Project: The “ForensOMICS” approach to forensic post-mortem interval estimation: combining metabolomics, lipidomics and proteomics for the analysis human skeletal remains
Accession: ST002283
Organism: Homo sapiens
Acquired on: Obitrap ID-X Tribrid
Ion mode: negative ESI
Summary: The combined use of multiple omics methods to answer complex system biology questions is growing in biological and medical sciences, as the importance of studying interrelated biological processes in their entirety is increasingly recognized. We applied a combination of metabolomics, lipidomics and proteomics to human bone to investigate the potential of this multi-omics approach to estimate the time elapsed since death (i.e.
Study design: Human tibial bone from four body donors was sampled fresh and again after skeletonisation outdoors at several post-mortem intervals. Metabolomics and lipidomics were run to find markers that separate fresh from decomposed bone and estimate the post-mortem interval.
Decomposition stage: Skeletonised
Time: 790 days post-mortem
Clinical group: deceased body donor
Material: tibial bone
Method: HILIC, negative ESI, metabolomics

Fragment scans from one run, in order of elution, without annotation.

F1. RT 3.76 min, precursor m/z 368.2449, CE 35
338.1068 13;
324.0915 100;
318.3018 13;
296.0968 69;
274.8779 14;
268.0657 17;
224.0760 75;
199.0442 21;
188.8857 13;
183.0492 19;
152.8048 14;
127.8789 13;
111.0988 14;
88.0748 13

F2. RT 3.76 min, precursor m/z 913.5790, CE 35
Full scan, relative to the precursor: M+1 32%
913.5770 100;
730.2618 23;
641.1780 29;
626.3784 30;
485.3154 20;
451.7602 21;
257.1534 41;
253.8569 21;
173.9233 16;
166.9891 20;
115.0509 13

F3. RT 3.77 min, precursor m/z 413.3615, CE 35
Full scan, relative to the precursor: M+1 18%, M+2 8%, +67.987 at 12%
413.3616 100;
359.0450 7;
200.9391 6;
164.8063 7;
112.9850 15;
75.0081 8

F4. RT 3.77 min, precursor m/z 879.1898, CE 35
823.8550 97;
616.7499 100;
224.1621 81;
186.8094 73;
125.8545 51;
124.0318 63;
110.1035 49;
103.1404 51

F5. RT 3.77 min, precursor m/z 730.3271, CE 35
684.4361 68;
594.3848 51;
552.3380 100;
491.9511 27;
473.0347 24;
462.2881 90;
413.3953 20;
303.7331 22;
158.9758 59;
115.9207 31;
100.9336 53

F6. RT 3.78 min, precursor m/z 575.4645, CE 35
575.4564 100;
555.6085 11;
547.8226 12;
505.2814 14;
452.8867 13;
442.0232 12;
409.1332 11;
332.2525 12;
308.7628 12;
299.2563 13;
293.2105 41;
210.2412 10;
207.1815 11;
124.0160 12

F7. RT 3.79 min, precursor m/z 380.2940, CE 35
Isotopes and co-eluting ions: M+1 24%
380.2942 100;
318.3029 6;
307.9574 5;
300.2387 6;
219.8580 7;
152.0048 5;
138.8632 6;
117.0630 7;
116.0504 7

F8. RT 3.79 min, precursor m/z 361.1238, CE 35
267.0254 9;
209.2216 8;
199.0515 8;
61.9878 100

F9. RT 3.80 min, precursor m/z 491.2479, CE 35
491.2474 15;
445.3519 18;
403.2699 8;
331.2657 17;
274.0005 10;
237.2427 7;
188.1353 8;
170.9631 8;
158.9745 65;
115.9200 41;
101.0406 7;
100.9330 100;
78.0751 7;
73.0669 8

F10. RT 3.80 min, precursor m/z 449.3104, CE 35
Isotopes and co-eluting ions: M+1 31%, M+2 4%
407.3501 19;
383.3513 100;
337.3453 41;
314.8706 14;
270.2620 14;
252.1024 14;
78.8881 13

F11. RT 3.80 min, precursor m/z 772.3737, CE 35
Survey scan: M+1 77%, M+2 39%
726.4784 65;
594.3812 59;
462.2849 44;
198.1794 20;
182.9606 19;
165.1329 19;
161.0299 16;
158.9744 90;
156.8047 17;
138.0015 16;
120.9446 16;
120.8360 12;
115.9199 52;
100.9329 100

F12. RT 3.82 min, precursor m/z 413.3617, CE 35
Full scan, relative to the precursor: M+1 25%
413.3619 100;
192.1028 6;
129.9124 6;
112.9848 18;
92.8891 7

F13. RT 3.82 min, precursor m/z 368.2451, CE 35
324.0916 100;
296.0968 46;
268.0647 15;
254.0502 15;
227.1930 10;
224.0760 58;
199.0443 30;
158.0060 10;
153.9426 11;
136.8393 10;
85.9733 10

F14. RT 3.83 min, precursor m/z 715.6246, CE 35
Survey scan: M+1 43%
635.7111 5;
559.3533 5;
383.3539 100;
337.3480 22;
203.8801 5;
162.1586 5;
102.8646 5;
101.0357 5

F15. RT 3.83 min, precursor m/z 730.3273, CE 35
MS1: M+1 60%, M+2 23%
696.2607 21;
684.4354 100;
676.2001 21;
594.3843 39;
552.3385 65;
483.0812 23;
462.2876 90;
259.7668 19;
178.8630 23;
163.0442 20;
158.9757 59;
125.0743 25;
115.9207 29;
100.9337 76

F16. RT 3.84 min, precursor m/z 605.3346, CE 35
535.2078 13;
469.3308 17;
466.7724 15;
444.8854 13;
432.6629 14;
397.8434 14;
332.8485 15;
309.3335 15;
256.2711 14;
197.7740 15;
158.9747 100;
115.9199 66;
100.9330 86;
75.0320 13

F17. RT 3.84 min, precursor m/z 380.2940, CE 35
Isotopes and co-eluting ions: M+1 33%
380.2942 100;
341.1311 5;
330.0301 5;
224.7694 5;
205.8304 5;
195.9819 5;
186.1134 6;
181.8903 5;
176.1129 5;
174.9540 4

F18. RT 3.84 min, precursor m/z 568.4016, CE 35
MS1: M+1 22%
415.4885 4;
384.7044 4;
383.3513 100;
337.3458 24;
199.2028 3;
158.9743 3;
100.9332 7

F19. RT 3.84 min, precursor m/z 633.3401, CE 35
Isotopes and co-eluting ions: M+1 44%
458.1103 100;
225.2379 77;
189.0086 77;
108.9530 87;
107.1330 76;
104.8462 87

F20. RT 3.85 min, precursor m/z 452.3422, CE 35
452.3408 23;
384.3548 100;
338.3488 34;
149.9434 17;
107.9099 16;
99.9137 15;
95.0245 14;
93.0842 16

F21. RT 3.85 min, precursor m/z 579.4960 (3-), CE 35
1652.2942 14;
1640.4695 12;
1630.3173 14;
1262.0110 12;
833.4585 13;
579.4969 84;
532.2086 11;
477.4197 12;
299.2576 19;
297.2419 41;
291.8663 12;
269.8030 11;
251.8369 11;
173.4043 100

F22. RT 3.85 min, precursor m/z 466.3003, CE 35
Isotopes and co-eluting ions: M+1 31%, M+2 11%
383.3508 100;
277.2191 38;
159.0139 44;
146.1502 43

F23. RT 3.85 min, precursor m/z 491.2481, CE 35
491.2462 13;
445.3513 23;
331.2665 22;
207.8835 9;
158.9746 92;
126.0799 9;
115.9200 50;
100.9330 100

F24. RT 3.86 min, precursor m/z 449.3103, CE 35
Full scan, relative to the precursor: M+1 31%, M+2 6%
383.3513 100;
337.3461 26;
329.8281 4;
307.7493 3;
269.8340 3;
260.3277 4;
154.8142 4;
125.0048 3

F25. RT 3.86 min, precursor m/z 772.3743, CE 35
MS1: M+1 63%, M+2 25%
635.9985 29;
594.3801 64;
462.2852 39;
239.2584 27;
197.8643 26;
190.9515 31;
180.7975 30;
175.1814 26;
160.8535 23;
158.9745 100;
140.8403 25;
125.0237 34;
115.9200 48;
100.9329 75

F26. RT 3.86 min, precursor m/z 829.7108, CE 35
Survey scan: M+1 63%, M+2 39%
722.2196 7;
383.3510 100;
337.3453 25;
256.8350 7;
147.8962 5;
143.8854 6;
139.9780 6;
112.9204 5

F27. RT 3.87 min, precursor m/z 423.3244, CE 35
423.3254 100;
325.3614 14;
205.1587 92;
196.1228 15;
112.9534 13;
69.0246 15

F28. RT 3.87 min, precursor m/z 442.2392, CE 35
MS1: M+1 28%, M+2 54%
335.8776 100;
292.8611 97;
241.2143 90;
103.8525 89;
90.9337 98;
87.9443 97;
71.9411 84

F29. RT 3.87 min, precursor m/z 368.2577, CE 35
368.2579 100;
358.1277 11;
326.0618 10;
324.0919 86;
296.0971 38;
295.0232 9;
286.1183 11;
268.0654 21;
264.0330 11;
224.0759 44;
199.0447 25;
181.0341 11;
142.1735 9;
116.0499 70

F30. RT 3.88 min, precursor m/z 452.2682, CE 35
384.3547 100;
338.3490 44;
238.2505 12;
180.8700 12;
169.0753 12;
122.0339 11;
76.9681 12

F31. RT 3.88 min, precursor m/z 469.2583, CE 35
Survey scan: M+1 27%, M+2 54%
423.1217 86;
333.0734 72;
259.8014 52;
228.7912 46;
207.2549 50;
196.8165 54;
186.1126 51;
133.8976 57;
125.0674 57;
112.9850 100;
111.9101 53;
109.9361 54

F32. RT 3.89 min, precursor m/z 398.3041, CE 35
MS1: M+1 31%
398.3049 100;
340.9991 13;
313.0518 14;
309.2857 16;
274.9261 13;
269.9881 16;
253.9137 15;
124.9684 14;
116.0498 19

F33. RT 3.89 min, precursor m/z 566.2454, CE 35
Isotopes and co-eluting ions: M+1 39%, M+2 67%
508.8212 4;
441.0620 4;
351.3889 5;
158.9746 100;
135.8860 4;
115.9200 52;
100.9330 98;
99.9681 4;
99.9641 3;
99.9254 4;
93.0548 4;
74.9526 4

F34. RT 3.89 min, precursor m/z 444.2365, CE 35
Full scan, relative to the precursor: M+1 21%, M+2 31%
386.1463 88;
315.3116 100;
302.2415 97;
170.0841 88;
157.1001 93;
140.1806 85;
126.9635 95;
125.0821 82;
86.0638 96

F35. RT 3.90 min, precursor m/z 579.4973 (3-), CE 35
964.4843 8;
909.0307 7;
794.7936 8;
779.7905 7;
579.4967 100;
510.8537 6;
509.2754 7;
486.3210 7;
468.5317 7;
352.4243 6;
299.2576 16;
297.2417 41;
173.4046 48;
155.7051 6

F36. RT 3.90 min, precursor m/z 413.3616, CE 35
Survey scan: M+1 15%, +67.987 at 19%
413.3616 100;
373.2700 9;
335.0614 12;
203.9409 10;
112.9848 33;
107.1055 10;
107.1015 10;
72.9925 10;
69.0614 9;
66.0533 9

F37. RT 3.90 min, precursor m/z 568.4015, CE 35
566.0515 4;
383.3513 100;
337.3460 30;
158.9745 39;
137.0748 4;
115.9199 19;
102.9313 4;
100.9329 50

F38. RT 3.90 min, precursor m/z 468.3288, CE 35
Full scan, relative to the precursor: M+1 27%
468.3290 100;
383.3516 37;
350.8436 30;
337.3475 29;
279.0500 29;
239.2647 24;
219.8628 27;
146.9823 23;
97.0281 24

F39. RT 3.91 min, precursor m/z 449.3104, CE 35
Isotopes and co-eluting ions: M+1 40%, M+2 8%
383.3513 100;
361.3340 4;
337.3458 38;
290.9228 3

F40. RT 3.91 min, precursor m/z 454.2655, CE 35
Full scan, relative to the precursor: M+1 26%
404.0736 80;
365.2217 85;
334.7562 81;
302.8337 74;
270.2643 77;
259.8847 100;
237.9637 72;
69.9625 93

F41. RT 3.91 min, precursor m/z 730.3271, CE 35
684.4370 100;
594.3878 46;
555.1157 14;
552.3384 63;
498.0629 15;
462.2875 65;
283.1224 14;
158.9756 53;
141.8391 14;
120.0261 15;
100.9336 41

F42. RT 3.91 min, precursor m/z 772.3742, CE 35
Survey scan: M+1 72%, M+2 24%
726.4766 35;
594.3807 100;
576.6196 28;
532.8079 28;
462.2850 42;
241.2379 23;
158.9746 93;
115.9200 44;
107.9067 15;
100.9329 72

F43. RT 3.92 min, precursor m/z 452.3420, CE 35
452.3429 27;
450.6866 10;
384.3548 100;
338.3494 32;
149.0385 9

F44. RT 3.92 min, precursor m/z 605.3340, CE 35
540.0463 19;
527.0633 16;
503.4538 16;
398.9727 17;
367.9599 17;
215.2039 19;
158.9747 64;
147.1872 20;
132.0363 16;
115.9201 50;
100.9330 100

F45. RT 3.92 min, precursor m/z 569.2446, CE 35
523.3305 34;
515.0977 12;
391.2325 100;
384.3546 64;
383.3519 50;
338.3492 14;
337.3471 17;
295.9926 12;
272.2155 12;
159.9749 13;
158.9745 39;
115.9200 34;
101.9332 18;
100.9330 36

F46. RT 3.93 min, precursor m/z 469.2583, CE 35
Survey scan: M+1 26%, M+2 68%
423.1212 57;
405.1113 50;
397.8411 53;
333.0717 100;
315.0586 49;
287.7791 51;
237.0151 50;
174.1258 43;
167.1194 47;
161.9449 45;
125.0532 53;
112.9849 80;
98.0887 45

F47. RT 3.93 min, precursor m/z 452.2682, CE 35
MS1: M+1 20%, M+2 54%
393.4590 11;
384.3549 100;
338.3502 32;
188.8079 11;
105.0678 11

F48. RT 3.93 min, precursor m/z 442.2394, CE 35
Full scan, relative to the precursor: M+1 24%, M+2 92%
337.8633 14;
306.8562 18;
261.6245 16;
214.7903 15;
173.4050 100;
79.2827 14;
78.1927 16;
78.1471 14;
76.8322 14;
66.4043 14

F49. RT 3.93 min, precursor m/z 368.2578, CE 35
368.2578 100;
366.2344 10;
341.0601 8;
324.0916 50;
320.0788 7;
296.0966 28;
268.0658 11;
224.0760 37;
206.7882 8;
199.0446 17;
181.0345 9;
125.0279 7;
116.0499 54;
106.8838 8

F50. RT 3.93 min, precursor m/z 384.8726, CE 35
339.3529 4;
338.3729 4;
338.3493 100;
337.3461 3;
336.3337 8;
248.8988 13;
180.9722 8;
180.9202 3;
180.9116 10;
112.9850 43

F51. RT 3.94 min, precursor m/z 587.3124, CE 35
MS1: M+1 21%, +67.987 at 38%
539.2188 12;
503.3006 13;
482.3776 16;
465.9550 11;
451.3388 73;
383.3517 100;
380.6946 15;
376.1778 14;
337.3462 43;
134.0291 11;
85.9635 11

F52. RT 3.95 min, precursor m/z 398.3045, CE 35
398.3052 100;
229.9551 28;
136.0922 27;
125.0037 24

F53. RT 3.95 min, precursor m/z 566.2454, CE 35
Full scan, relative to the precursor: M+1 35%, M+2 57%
409.2167 7;
343.0610 7;
159.0983 7;
158.9746 100;
143.9932 7;
124.9713 6;
115.9200 52;
100.9330 97

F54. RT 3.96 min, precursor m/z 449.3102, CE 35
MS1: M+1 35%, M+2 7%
383.3511 100;
337.3458 34;
151.0280 3

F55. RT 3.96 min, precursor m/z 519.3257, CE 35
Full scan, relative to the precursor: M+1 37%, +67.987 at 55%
479.0905 11;
451.3382 54;
383.3513 100;
337.3463 36;
335.1122 9;
158.8357 10;
125.8342 9;
112.9852 22

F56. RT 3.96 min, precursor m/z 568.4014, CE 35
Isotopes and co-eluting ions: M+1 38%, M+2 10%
415.9886 3;
408.6610 4;
384.2034 4;
383.3514 100;
337.3461 24;
268.9957 4;
251.0889 4;
244.1859 3;
158.9746 23;
115.9201 16;
114.0647 3;
100.9330 21;
77.8710 4

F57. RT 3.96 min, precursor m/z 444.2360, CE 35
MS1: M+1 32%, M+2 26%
324.9485 98;
210.1561 86;
191.2382 99;
190.1676 95;
152.8651 90;
123.8808 100;
82.9937 87

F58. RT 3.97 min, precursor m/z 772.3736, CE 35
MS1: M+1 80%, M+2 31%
726.4782 45;
594.3804 62;
462.2837 51;
406.1155 42;
405.1156 34;
306.8044 33;
302.1386 29;
167.0050 32;
158.9741 97;
115.9200 46;
112.1526 21;
110.1361 19;
100.9328 100;
98.0488 18

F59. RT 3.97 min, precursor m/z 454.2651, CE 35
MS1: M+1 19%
304.2535 89;
198.9313 100;
162.9270 89;
112.9851 97

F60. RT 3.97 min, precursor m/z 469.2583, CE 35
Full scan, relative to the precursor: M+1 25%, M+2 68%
459.5375 47;
423.1201 100;
333.0719 84;
309.6801 50;
243.8972 46

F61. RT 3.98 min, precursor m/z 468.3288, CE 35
468.3288 100;
450.7987 23;
400.3484 39;
383.3510 49;
303.7079 28;
260.1569 24;
233.9733 24;
125.0011 29;
80.0554 21

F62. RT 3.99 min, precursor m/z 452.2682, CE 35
428.4846 13;
384.3549 100;
364.3273 13;
348.7375 13;
338.3488 36;
296.1956 14;
213.1583 11

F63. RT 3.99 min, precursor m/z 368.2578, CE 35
368.2581 51;
324.0920 100;
296.0967 66;
273.7726 16;
268.0662 20;
254.7985 15;
245.2314 14;
224.0762 66;
199.0442 24;
181.0336 19;
162.9349 16;
122.9112 13;
78.0941 16;
65.0743 15

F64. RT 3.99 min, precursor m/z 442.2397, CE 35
366.3441 100;
223.9173 70;
123.0990 75;
75.0560 64;
75.0083 67

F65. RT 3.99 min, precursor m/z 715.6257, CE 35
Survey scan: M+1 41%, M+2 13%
532.8470 4;
383.3540 100;
352.3530 3;
346.3034 3;
337.3485 23

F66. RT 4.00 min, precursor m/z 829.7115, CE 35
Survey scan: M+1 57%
773.7405 13;
383.3511 100;
376.0140 13;
337.3467 15;
232.9458 11;
225.0111 11;
211.7946 14;
91.9408 6

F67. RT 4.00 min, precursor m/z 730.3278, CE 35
684.4363 100;
594.3810 47;
552.3374 89;
462.2876 54;
453.5388 23;
366.8382 27;
198.0092 23;
158.9753 57;
134.8506 22;
115.9204 39;
107.0306 23;
100.9334 46

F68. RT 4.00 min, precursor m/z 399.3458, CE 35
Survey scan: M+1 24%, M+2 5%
399.3460 100;
323.3290 4;
295.6902 4;
292.1794 3;
138.9930 4;
76.9556 3;
72.9926 7

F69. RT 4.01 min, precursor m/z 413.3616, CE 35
413.3616 100;
389.7549 18;
339.0661 15;
124.1634 18;
112.9850 35;
80.9165 14;
69.0521 14

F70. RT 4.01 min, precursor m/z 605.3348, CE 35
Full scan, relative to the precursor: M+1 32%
514.9645 14;
379.3004 16;
255.9261 13;
250.0781 14;
158.9746 70;
115.9201 47;
100.9330 100

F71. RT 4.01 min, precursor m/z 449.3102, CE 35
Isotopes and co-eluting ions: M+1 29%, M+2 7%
424.8663 5;
396.1582 5;
383.3514 100;
348.0894 5;
337.3463 37;
335.8355 5;
164.9708 5;
105.0588 4

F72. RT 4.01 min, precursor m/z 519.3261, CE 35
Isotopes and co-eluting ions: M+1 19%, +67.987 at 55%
451.3389 80;
406.9799 13;
383.3512 100;
337.3456 27;
310.2943 10;
298.9226 10;
288.7405 10;
284.2645 10;
233.2148 11;
218.1121 11;
142.8745 11;
141.8892 10;
72.9849 10

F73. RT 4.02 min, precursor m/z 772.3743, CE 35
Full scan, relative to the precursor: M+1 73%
662.1790 44;
594.3806 100;
530.9766 44;
329.8298 37;
288.1879 39;
169.8951 36;
158.9744 89;
150.0903 34;
146.1485 31;
131.0191 34;
124.1274 29;
107.0901 29;
106.9206 30;
100.9328 62

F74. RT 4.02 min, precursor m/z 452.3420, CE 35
452.3440 20;
384.3547 100;
338.3493 25;
266.1245 14;
263.2912 13;
180.9117 12;
159.1136 15;
107.0337 16;
91.0209 13;
90.0351 14

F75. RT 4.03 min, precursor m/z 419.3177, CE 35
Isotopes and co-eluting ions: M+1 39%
357.2812 54;
343.3154 26;
329.7909 22;
216.9433 30;
210.0189 23;
207.1658 26;
174.9279 23;
160.1683 25;
148.9560 35;
90.9672 23;
89.0239 100;
84.0950 25;
75.9022 25

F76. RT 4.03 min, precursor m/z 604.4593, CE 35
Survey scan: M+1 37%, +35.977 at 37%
604.4597 100;
350.2366 9;
349.8758 8;
271.0276 7;
205.8112 9;
162.9578 8;
123.1159 8;
112.9850 9;
104.0371 8

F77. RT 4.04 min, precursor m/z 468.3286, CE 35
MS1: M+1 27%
468.3296 100;
457.2446 44;
366.6977 41;
213.2418 41;
125.0647 37;
86.9300 38;
67.9790 41

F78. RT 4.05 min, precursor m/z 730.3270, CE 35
684.4350 100;
552.3376 70;
462.2856 67;
244.2323 28;
158.9757 82;
115.9207 35;
100.9335 67

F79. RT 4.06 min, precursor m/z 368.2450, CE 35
324.0916 100;
300.0652 15;
296.0970 43;
250.8719 13;
242.2045 13;
224.0760 57;
199.0443 26;
95.8908 12

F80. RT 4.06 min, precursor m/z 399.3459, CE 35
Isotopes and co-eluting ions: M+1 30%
399.3463 100;
338.8904 4;
311.0630 4;
237.7320 4;
221.9817 4;
95.0251 4;
75.0083 5;
72.9925 4

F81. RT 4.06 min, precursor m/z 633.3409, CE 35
587.2768 100;
537.5602 93;
537.1064 89;
470.8257 86;
226.7834 88;
139.0626 90;
133.8456 93;
125.0458 100;
125.0180 84;
121.8415 91;
118.9931 90;
95.0363 94

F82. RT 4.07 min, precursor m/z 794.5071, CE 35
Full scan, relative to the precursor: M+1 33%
794.5053 100;
603.6666 8;
387.7820 9;
359.1528 10;
345.2399 8;
204.2302 7;
191.7955 7;
151.9043 6

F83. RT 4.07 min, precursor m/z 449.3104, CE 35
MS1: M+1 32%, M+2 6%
383.3516 100;
348.7443 6;
337.3461 36;
312.9049 6;
310.2742 6;
300.2108 6;
132.0849 6;
103.1386 6

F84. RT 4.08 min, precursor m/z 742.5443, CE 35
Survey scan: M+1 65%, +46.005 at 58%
742.5447 100;
739.9956 16;
548.5592 19;
350.9266 15;
302.2718 17;
294.0055 15;
234.9988 16;
233.8960 15;
179.1300 14;
152.1185 11;
125.0782 11;
109.1099 10;
102.9004 8

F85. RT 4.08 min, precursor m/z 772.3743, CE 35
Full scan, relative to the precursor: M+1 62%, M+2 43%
677.0599 29;
594.3811 65;
591.1765 32;
511.3564 27;
462.2852 49;
458.2225 30;
290.0179 27;
261.2482 28;
173.8839 22;
161.0088 23;
158.9747 100;
157.0335 21;
115.9202 26;
100.9330 51

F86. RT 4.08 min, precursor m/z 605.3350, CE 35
509.1320 14;
392.4741 13;
389.3109 12;
253.2461 12;
237.7281 13;
199.1163 13;
192.7807 12;
158.9747 75;
123.0948 13;
115.9200 47;
102.9385 11;
100.9331 100

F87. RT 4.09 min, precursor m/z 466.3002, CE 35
399.3476 100;
254.8201 44;
199.0175 51;
108.0093 42;
84.0166 44

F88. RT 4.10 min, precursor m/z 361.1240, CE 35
266.9909 8;
173.4109 24;
173.4014 24;
147.3371 8;
147.3277 10;
147.3192 19;
147.3092 31;
147.2999 9;
147.2910 11;
92.1585 7;
89.0292 6;
73.4995 7;
70.3584 6;
61.9879 100

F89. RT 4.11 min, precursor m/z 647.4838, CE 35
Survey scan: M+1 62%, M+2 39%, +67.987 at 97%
647.4850 100;
579.4969 39;
515.9615 31;
485.8581 28;
406.1268 32;
380.0421 30;
299.2587 32;
297.2421 86;
250.3073 28;
138.0928 26;
103.9739 30;
102.9565 25;
90.0451 26

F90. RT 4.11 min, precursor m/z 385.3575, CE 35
385.3575 49;
353.1753 5;
339.3526 22;
248.9592 17;
248.8985 18;
186.8430 5;
180.9721 12;
180.9202 8;
180.9116 21;
179.0282 5;
112.9849 100;
105.1433 5;
75.0585 5

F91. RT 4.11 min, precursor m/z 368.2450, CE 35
330.0034 14;
324.0918 100;
316.1621 16;
296.0967 57;
264.0351 16;
250.7678 14;
224.0761 58;
199.0444 27;
151.0300 12
